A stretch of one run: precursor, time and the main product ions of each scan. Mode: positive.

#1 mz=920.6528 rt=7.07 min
917.624:75 917.122:100 916.622:60 911.628:20 796.549:26 795.547:38 793.520:19 737.502:43 679.462:35 677.437:22 621.412:20 563.377:40 505.342:29 447.292:37 389.259:28 331.229:28 302.206:35 273.184:74 264.179:25 244.166:51 233.173:45 215.144:41 186.121:45 175.131:54 157.119:40 117.086:47 101.091:25 99.074:23

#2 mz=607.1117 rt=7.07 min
605.493:6 605.421:9 541.387:7 483.354:7 426.316:7 425.303:8 367.270:10 349.257:6 291.215:8 262.196:6 251.190:6 233.174:39 231.160:7 227.195:15 176.133:10 175.129:58 173.115:7 166.124:28 157.118:13 137.103:19 118.089:9 117.086:100 115.071:35 108.081:64 101.089:12 99.075:27 87.037:11 79.060:8

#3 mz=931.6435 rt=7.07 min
931.642:100 929.663:10 929.165:10 928.652:2 928.155:2 911.627:2 854.597:1 853.581:1 795.536:2 738.500:1 737.516:2 680.455:2 679.462:2 621.428:2 619.394:1 563.375:3 505.335:2 503.311:1 447.293:2 445.273:1 389.258:2 360.253:3 331.226:1 322.224:1 244.166:1 186.120:2 175.131:1 101.094:1

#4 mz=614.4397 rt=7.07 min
563.390:24 505.337:30 503.320:17 447.291:21 389.252:39 293.059:30 291.218:18 283.274:21 273.185:20 233.174:72 227.199:19 215.150:42 195.803:21 195.147:53 186.121:25 185.114:18 176.136:20 175.130:69 166.127:40 157.117:16 137.103:84 117.086:100 115.071:35 108.081:50 101.089:16 99.074:18 87.038:46 81.027:47

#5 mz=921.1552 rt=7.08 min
917.625:67 917.124:80 916.619:34 853.583:34 795.549:47 737.500:50 679.458:39 621.417:69 563.377:58 505.337:44 447.297:29 389.259:43 360.248:38 331.235:31 302.206:75 273.185:81 244.164:100 233.171:63 215.143:63 186.120:72 175.130:83 159.135:30 157.118:42 157.099:32 117.086:65 115.070:49 101.090:46 99.076:48

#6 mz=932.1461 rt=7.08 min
932.146:100 930.633:15 930.168:7 929.673:10 929.168:12 928.664:2 928.153:1 911.626:1 853.579:3 796.560:1 795.549:2 738.504:1 737.492:2 679.462:3 621.412:3 506.332:1 505.335:3 447.281:2 331.228:2 302.204:3 273.180:2 244.164:2 233.167:1 215.141:1 186.120:3 157.098:1 101.088:1 99.075:3

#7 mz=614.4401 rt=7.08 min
563.382:17 505.337:29 447.290:24 389.258:25 387.235:18 302.707:12 291.217:26 273.191:17 255.158:19 254.178:14 253.844:15 233.172:24 215.146:26 204.151:14 195.803:18 195.144:25 186.118:27 175.130:56 166.126:42 157.120:27 157.100:15 137.105:47 117.086:88 115.072:25 108.080:100 101.088:18 99.074:18 87.038:26

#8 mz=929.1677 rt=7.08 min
929.177:100 927.191:29 926.694:24 911.625:37 853.582:27 795.550:23 737.499:28 680.457:21 621.409:29 563.415:17 563.376:19 505.336:23 503.383:18 448.294:16 447.294:23 389.250:18 331.230:28 302.208:29 273.187:27 251.185:17 244.173:23 215.164:21 215.141:24 206.134:17 204.152:16 186.117:42 175.131:28 99.073:27

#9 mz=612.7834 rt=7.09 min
609.440:22 563.376:38 505.339:33 487.325:25 447.288:46 389.247:43 273.181:44 244.166:37 233.174:71 224.168:41 215.144:35 196.136:17 195.802:37 186.119:70 185.113:17 175.130:40 166.124:97 159.137:32 158.120:22 157.120:55 137.102:62 133.084:20 117.085:67 115.068:52 108.080:100 101.091:17 87.039:33 81.024:29

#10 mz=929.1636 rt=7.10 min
929.167:100 926.687:8 921.169:9 912.616:9 807.856:8 797.540:9 796.551:13 795.546:17 737.502:32 679.464:23 677.443:9 621.418:22 563.381:14 505.339:26 447.304:19 389.254:17 360.247:11 331.223:12 328.754:8 302.210:17 273.180:10 244.160:17 233.170:8 215.142:8 186.119:14 175.132:31 157.119:10 117.087:13

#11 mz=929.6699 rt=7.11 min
929.666:100 928.164:12 927.696:8 927.189:15 921.157:7 920.662:7 911.626:8 853.571:11 795.538:18 737.500:20 680.465:7 679.457:12 621.423:10 563.377:17 505.338:10 447.290:16 389.251:12 331.223:10 302.205:10 244.167:12 233.170:11 215.143:14 186.122:10 175.129:8 157.118:9 117.086:10 101.093:8 87.037:9

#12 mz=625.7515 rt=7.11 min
624.033:12 623.529:2 623.032:70 622.030:100 558.019:3 541.008:2 540.001:7 477.988:3 475.991:3 413.977:3 393.972:3

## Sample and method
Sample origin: Homo sapiens
MS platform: maXis
Study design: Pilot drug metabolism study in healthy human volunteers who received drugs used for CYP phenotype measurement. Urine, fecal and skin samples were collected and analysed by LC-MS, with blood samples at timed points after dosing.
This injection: material: skin; clinical group: healthy
Project: DrugMetabolism
Tags: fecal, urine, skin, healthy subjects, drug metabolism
